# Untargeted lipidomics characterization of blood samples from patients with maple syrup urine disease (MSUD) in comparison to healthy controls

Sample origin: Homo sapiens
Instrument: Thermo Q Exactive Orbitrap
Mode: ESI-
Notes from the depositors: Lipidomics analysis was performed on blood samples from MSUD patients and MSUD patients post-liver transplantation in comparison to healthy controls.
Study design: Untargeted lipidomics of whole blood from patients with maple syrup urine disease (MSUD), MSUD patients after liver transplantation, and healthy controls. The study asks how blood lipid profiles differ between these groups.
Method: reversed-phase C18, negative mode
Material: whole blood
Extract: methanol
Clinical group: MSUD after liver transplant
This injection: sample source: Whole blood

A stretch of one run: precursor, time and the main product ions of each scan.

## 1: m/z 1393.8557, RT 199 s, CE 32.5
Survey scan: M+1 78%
100.0389/285
101.0229/486
113.0230/989
161.0445/963
430.3711/417
728.2726/379
1130.7377/575
1333.8417/999

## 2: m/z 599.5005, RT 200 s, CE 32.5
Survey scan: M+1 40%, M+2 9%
59.0123/21
61.9868/999
91.5666/17

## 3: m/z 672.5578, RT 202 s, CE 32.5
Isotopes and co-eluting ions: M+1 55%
59.0121/873
91.0070/333
97.9192/400
195.8805/371
216.2528/365
356.2967/999
612.5357/587

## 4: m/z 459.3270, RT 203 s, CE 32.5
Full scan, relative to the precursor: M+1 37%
51.0374/45
57.0641/24
81.9119/25
139.8391/28
252.7851/31
459.3273/999

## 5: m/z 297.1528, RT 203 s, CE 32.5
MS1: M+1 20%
183.0106/96
251.8670/22
270.1292/18
297.1528/999

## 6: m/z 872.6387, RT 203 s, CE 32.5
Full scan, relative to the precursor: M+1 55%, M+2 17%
61.9868/220
78.9574/999
168.0421/762
279.2330/323
281.2483/400
283.2643/165
307.2644/440
309.2806/152
335.2952/219
798.6559/595

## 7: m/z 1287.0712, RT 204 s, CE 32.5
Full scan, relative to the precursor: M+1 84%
136.8208/79
164.1873/78
303.2335/999
333.3679/89
750.5413/206
837.4481/108
841.3121/90

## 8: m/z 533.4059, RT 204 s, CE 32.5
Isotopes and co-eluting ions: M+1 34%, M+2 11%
59.0123/999
219.0872/128
240.2424/22
328.9234/30
387.2744/110
457.3544/90
473.3855/610

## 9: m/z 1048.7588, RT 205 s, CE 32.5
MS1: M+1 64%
78.9574/314
96.9679/36
152.9946/508
283.2642/999
303.2331/157
419.2571/385
437.2676/165
439.2262/44
440.4798/28
723.4976/160

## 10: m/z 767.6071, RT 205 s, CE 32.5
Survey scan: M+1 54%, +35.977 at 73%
78.9575/999
140.0105/899
283.2635/155
284.2684/135
303.2336/255
304.2362/265
320.3354/80
331.2640/127
332.2678/108
767.6046/516

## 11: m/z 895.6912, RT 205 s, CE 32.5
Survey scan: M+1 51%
78.9574/999
102.8951/49
144.1738/56
168.0420/708
474.9667/48
821.6533/674

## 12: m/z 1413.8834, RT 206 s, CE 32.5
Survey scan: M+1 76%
101.0230/389
113.0229/721
161.0446/618
210.0215/202
459.1953/222
655.9558/225
826.6719/288
1150.7753/351
1222.2181/250
1353.8533/999

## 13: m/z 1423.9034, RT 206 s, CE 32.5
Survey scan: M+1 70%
100.0388/237
101.0226/531
113.0230/947
119.0332/197
161.0446/472
220.0821/251
221.0662/297
331.2639/190
1160.7948/268
1363.8889/999

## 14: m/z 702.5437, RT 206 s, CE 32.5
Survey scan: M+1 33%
59.0123/592
78.9577/55
235.2066/56
255.2327/999
261.2218/38
345.3164/44
388.3585/228
404.3527/46
464.3129/48
642.5793/178

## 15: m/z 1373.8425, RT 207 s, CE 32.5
194.7757/207
281.2474/999
282.2523/401
302.6986/176
337.3806/211
353.6930/208
500.3132/199
512.4915/213
1105.4678/242

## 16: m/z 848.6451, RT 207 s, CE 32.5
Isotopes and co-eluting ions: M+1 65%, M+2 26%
61.9868/263
78.9574/999
168.0421/772
169.0454/148
255.2325/380
283.2640/229
311.2961/124
773.6484/122
774.6506/390
798.6558/228

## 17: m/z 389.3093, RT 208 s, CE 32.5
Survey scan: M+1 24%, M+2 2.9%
59.0123/999
91.5636/25
91.5695/19
104.4904/10

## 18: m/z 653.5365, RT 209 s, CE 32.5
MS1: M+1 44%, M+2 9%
59.0123/999
60.0157/12
89.0228/34
237.2227/18
293.2859/12
294.2884/15
310.3133/10
336.3279/32
337.3303/48
593.5709/90

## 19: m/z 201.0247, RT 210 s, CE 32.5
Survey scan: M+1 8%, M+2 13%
57.0329/16
59.0123/999
87.0071/58
101.0083/12
113.0593/20
117.9905/13
157.0340/69
159.0132/18
161.0756/12
201.0244/175

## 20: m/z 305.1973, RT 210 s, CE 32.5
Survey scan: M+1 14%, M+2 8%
59.0122/128
141.0158/130
144.8293/63
149.1645/55
207.2352/49
219.0874/978
272.8037/54
284.3527/61
289.1668/589
305.1971/999

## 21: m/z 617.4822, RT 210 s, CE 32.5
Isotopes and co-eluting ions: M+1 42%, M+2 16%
104.0742/67
119.1533/72
358.3004/85
363.1846/879
512.2856/86
527.0093/86
531.3741/795
601.4523/999

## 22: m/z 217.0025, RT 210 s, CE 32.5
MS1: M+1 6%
59.0122/999
137.0410/35
152.8330/40
174.9914/354
217.0027/273

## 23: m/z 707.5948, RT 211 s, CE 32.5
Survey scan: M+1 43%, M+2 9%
59.0123/135
61.9868/999
237.2224/12
264.2418/11
389.3633/14
390.3720/30
391.3773/39
599.5978/10
647.6135/77

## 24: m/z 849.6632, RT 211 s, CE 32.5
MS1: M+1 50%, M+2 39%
61.9296/15
78.9575/999
126.0812/22
168.0421/943
228.2413/20
255.2337/34
318.7929/23
799.6703/793

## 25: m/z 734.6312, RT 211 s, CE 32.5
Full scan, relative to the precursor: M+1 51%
59.0124/10
61.9867/40
87.0072/20
89.0229/999
110.8812/11
535.4983/15

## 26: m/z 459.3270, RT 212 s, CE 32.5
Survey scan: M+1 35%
51.0352/25
51.0374/48
57.9518/19
59.0122/40
82.8809/20
459.3274/999

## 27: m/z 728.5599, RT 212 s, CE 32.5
61.9868/348
78.9574/855
83.0236/501
89.0229/171
96.9681/237
281.2487/999
312.9410/83
466.3948/78
484.7784/77
575.7215/84

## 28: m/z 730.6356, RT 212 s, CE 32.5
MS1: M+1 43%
59.0123/999
78.9575/126
83.0235/142
235.2067/221
237.2216/133
261.2226/161
281.2481/110
414.3762/344
416.3912/346
670.6139/746

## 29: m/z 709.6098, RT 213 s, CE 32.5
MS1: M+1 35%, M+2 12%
59.0123/54
61.9868/999
391.3782/13
392.3803/17
393.3871/10
649.6271/31

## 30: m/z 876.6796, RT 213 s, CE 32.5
61.9868/582
78.9574/999
80.9618/41
168.0421/728
169.0457/97
170.0467/40
255.2323/60
799.6701/39
801.6802/100
802.6860/623

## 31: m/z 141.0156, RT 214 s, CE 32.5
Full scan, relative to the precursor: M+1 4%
59.0123/999

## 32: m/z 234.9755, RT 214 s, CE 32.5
59.0123/999
108.9627/24
109.8772/24
131.9714/44
148.1569/22
148.9379/38
159.0567/22
190.9856/26
207.9521/49
234.9753/33

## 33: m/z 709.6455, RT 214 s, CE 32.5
59.0122/69
61.9868/999
391.3778/19
392.3818/15
649.6273/41

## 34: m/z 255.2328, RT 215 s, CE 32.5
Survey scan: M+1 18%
91.5644/15
255.2328/999

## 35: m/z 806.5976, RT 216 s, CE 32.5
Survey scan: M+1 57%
59.0123/78
97.0642/46
100.9320/249
115.9193/999
158.9744/447
255.2308/47
385.6716/34
448.2905/36
695.7545/38
742.5875/33

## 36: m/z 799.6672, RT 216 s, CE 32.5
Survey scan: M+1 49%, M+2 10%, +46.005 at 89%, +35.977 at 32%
78.9576/999
89.9935/152
140.0105/309
168.0421/584
331.8451/215
799.6656/280

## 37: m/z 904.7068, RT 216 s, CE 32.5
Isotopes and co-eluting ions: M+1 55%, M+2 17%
78.9574/921
168.0422/742
169.0460/95
227.2012/86
255.2328/999
283.2632/70
367.3580/464
827.7029/170
829.7130/141
830.7094/646

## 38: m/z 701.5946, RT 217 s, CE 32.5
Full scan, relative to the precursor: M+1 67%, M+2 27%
59.0123/999
61.9871/25
212.9119/30
216.8959/34
387.2753/174
625.5399/113
641.5731/522

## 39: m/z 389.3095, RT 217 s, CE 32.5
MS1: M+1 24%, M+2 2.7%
59.0123/999

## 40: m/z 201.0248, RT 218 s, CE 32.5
57.0331/11
59.0123/999
87.0071/72
113.0593/25
157.0347/93
159.0143/29
201.0248/208

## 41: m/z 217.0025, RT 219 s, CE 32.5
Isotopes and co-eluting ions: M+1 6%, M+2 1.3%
59.0122/999
88.8773/26
119.9729/24
131.1024/28
132.9805/51
174.9915/373
217.0031/319

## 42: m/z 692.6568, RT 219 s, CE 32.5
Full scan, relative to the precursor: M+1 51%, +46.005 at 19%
54.3632/18
55.7592/18
59.0122/999
62.5671/20
91.3321/20
156.9901/21
174.5609/20
187.3877/21
226.0410/21

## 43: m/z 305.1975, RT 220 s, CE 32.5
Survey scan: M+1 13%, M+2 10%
59.0122/261
66.9637/45
141.0155/231
163.9000/52
170.1145/56
219.0872/929
289.1665/512
305.1969/999

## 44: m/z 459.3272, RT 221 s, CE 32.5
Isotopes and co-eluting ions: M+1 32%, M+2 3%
51.0374/49
54.0358/17
88.9736/25
231.9239/28
459.3271/999

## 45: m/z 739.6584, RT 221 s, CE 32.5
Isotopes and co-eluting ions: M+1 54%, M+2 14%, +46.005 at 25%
59.0122/65
61.9868/999
93.0209/15
295.2407/19
336.7705/16
679.6768/41

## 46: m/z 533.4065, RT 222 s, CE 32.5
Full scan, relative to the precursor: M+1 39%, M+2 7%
57.9686/27
59.0123/999
87.9607/29
110.9774/34
185.8846/31
219.0870/131
387.2751/93
457.3569/126
473.3163/35
473.3852/634

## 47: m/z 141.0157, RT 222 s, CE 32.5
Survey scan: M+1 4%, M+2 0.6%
59.0123/999

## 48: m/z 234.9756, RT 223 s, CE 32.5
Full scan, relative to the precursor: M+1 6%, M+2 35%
58.0105/18
59.0123/999
147.0040/22
148.9375/22
175.9623/25
207.9525/48

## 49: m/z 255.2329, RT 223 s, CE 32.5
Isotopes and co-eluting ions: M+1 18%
255.2328/999
255.2877/7

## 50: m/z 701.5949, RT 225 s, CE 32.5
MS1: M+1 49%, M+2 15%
59.0123/999
195.9943/22
353.1713/24
387.2765/261
625.5436/87
641.5731/480

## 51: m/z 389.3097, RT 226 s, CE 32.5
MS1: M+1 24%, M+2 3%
59.0123/999
91.5682/10

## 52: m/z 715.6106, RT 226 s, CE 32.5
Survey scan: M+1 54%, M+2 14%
59.0123/999
191.9620/33
195.9723/33
203.2468/28
237.9664/30
249.0196/31
281.8228/31
378.9584/30

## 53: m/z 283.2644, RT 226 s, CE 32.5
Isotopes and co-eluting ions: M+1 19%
283.1363/8
283.2642/999

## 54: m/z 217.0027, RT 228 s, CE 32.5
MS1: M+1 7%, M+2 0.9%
59.0123/999
61.9868/154
76.0490/28
87.0073/27
170.8865/58
174.9912/372
217.0025/267

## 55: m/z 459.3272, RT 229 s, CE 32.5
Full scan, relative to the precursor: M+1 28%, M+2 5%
51.0373/42
59.8871/19
118.0195/21
459.3273/999

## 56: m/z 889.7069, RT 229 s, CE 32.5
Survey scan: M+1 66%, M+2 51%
70.0170/558
117.9528/606
175.2032/620
186.1295/639
250.7768/658
355.9842/602
478.9036/999
595.1361/957
722.2495/748

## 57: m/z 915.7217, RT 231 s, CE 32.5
188.2370/860
258.7190/746
393.6847/825
722.3657/999

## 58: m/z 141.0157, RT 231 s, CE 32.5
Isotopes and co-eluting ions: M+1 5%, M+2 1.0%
59.0122/999
99.0050/10

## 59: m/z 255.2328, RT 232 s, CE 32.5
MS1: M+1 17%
255.2327/999
255.2878/7

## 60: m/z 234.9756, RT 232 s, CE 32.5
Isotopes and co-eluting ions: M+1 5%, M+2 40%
59.0123/999
131.9718/13
143.0518/13
148.9375/24
190.9842/28
207.9509/76
209.8976/15
234.9750/21

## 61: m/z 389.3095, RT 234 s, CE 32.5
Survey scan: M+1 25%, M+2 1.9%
59.0122/999
91.5654/28

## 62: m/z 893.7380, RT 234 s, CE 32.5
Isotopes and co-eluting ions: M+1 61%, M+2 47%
68.5982/167
91.5645/999
109.6992/190
378.7726/221
383.6691/195
598.0043/189

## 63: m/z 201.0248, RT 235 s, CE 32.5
57.0328/10
59.0122/999
87.0072/120
113.0592/44
125.0952/11
139.1115/17
157.0345/75
157.0855/14
159.0137/37
201.0247/200

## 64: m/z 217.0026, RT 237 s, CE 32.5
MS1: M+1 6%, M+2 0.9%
59.0123/999
61.9868/185
68.8861/19
81.9917/24
132.9805/22
170.8863/99
174.9915/361
205.9983/23
217.0026/264

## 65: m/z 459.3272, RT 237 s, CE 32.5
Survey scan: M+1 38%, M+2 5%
51.0351/33
51.0372/48
219.2491/27
222.0152/27
274.8186/33
296.0612/29
357.7024/30
372.8158/31
377.9923/32
459.3266/999

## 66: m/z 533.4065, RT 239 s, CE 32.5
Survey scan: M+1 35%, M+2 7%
59.0122/999
120.1449/25
212.2589/25
219.0872/170
387.2760/117
457.3528/123
473.3229/44
473.3857/574
479.5361/32
485.3133/30

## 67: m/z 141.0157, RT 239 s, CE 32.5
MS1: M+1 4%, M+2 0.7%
59.0122/999

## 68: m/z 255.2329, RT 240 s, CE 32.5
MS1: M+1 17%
255.2328/999
255.2876/7

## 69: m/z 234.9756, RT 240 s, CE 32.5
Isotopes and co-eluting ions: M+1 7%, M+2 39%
57.9451/12
59.0123/999
64.0382/12
94.9057/13
148.9378/41
175.9622/23
177.0189/14
190.9847/26
207.9518/72
234.9759/18

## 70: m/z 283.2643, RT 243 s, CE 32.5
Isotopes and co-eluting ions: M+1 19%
283.1386/8
283.2641/999

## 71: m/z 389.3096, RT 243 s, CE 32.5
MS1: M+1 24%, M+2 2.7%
59.0123/999

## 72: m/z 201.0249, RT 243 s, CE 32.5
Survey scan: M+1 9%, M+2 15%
59.0122/999
87.0072/85
99.9245/13
113.0593/32
118.8478/12
135.8371/12
157.0348/90
159.0133/24
183.7897/11
201.0248/178

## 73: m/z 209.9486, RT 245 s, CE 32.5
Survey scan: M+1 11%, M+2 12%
61.9868/999
63.9601/36
89.1134/35
209.9486/472

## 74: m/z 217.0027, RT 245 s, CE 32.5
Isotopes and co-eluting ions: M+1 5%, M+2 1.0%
59.0123/999
61.9868/196
114.9504/24
132.9797/27
170.8864/72
174.9915/389
217.0029/224

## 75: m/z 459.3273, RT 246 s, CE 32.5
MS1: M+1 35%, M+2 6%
51.0353/24
51.0373/46
59.0123/31
95.0906/21
111.0562/20
342.2325/27
459.3270/999

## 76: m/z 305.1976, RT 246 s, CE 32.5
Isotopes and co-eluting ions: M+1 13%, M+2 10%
59.0123/328
96.8864/43
101.9126/42
141.0154/206
161.0986/44
189.0213/50
219.0873/999
280.1909/57
289.1663/628
305.1975/854

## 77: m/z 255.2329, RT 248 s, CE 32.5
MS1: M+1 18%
255.2327/999
255.2876/7

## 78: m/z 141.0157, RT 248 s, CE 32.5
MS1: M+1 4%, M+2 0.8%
59.0122/999

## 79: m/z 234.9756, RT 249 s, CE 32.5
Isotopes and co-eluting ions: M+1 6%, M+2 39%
59.0123/999
83.9546/12
148.9386/23
175.9618/15
190.9852/21
207.9521/72
234.9762/22

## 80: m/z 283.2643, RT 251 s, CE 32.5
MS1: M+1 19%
283.1378/9
283.2641/999
283.3279/5

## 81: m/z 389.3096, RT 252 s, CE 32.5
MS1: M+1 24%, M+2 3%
59.0123/999

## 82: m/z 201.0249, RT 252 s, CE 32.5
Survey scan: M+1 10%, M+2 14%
59.0123/999
87.0072/100
99.9247/18
110.0484/10
113.0592/29
157.0347/86
159.0139/29
201.0247/198

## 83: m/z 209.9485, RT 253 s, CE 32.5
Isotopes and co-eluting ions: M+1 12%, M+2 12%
50.5597/36
61.9868/999
108.3470/38
169.3421/42
209.9484/679

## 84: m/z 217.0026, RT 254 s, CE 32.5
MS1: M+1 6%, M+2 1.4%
59.0123/999
61.9867/166
84.9225/26
170.8863/92
174.9914/438
217.0025/272

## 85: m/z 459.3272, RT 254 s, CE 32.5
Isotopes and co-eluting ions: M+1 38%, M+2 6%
51.0353/26
51.0373/43
59.0123/31
66.9729/19
146.0579/20
148.8392/20
459.3270/999

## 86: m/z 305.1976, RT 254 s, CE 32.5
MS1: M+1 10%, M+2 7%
59.0122/339
141.0158/319
141.0250/56
145.1280/52
163.0786/75
219.0873/922
289.1654/551
305.1972/999

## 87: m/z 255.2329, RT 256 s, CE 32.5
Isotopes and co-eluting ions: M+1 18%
255.1763/5
255.1902/7
255.2327/999
255.2878/7

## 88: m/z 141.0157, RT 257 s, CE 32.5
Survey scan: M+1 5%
59.0123/999

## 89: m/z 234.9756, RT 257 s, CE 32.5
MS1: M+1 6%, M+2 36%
59.0123/999
59.0381/11
92.1277/12
131.0688/13
131.9715/14
148.9377/31
168.8946/13
207.9514/66
234.9755/26

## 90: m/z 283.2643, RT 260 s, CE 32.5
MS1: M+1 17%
283.1382/8
283.2641/999

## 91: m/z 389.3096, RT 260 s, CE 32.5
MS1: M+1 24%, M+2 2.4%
59.0122/999

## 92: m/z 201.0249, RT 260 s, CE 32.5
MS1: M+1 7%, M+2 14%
57.0330/15
59.0122/999
87.0071/86
113.0594/30
119.9111/14
119.9198/15
157.0343/96
157.0858/19
159.0132/20
201.0244/208

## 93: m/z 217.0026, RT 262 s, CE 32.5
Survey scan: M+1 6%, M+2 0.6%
54.9597/30
59.0122/999
61.9867/193
146.1920/29
162.0574/29
164.8422/29
170.8863/126
174.9916/406
199.0223/32
217.0023/340

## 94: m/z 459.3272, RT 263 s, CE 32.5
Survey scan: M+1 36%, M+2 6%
51.0373/51
57.0495/19
117.0672/25
231.1846/27
303.2574/36
459.3270/999

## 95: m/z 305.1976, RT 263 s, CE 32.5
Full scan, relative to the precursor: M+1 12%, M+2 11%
51.9978/61
59.0123/496
74.8784/67
141.0150/340
219.0869/934
289.1661/600
305.1970/999

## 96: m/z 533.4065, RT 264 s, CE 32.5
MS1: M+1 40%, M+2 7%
59.0123/999
219.0874/151
266.7061/40
311.2140/44
363.9580/40
387.2755/105
457.3541/115
473.3844/560

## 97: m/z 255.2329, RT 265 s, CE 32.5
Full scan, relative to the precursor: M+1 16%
255.1898/8
255.2327/999

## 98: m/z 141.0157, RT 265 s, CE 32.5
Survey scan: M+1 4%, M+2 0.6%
59.0122/999

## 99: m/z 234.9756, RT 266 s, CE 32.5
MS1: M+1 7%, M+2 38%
59.0122/999
62.0572/11
64.0877/14
90.9319/13
117.8736/14
148.9379/30
175.9618/22
190.9843/14
207.9517/53
234.9760/22

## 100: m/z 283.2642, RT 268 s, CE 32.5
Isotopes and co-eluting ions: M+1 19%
59.0121/6
283.2641/999
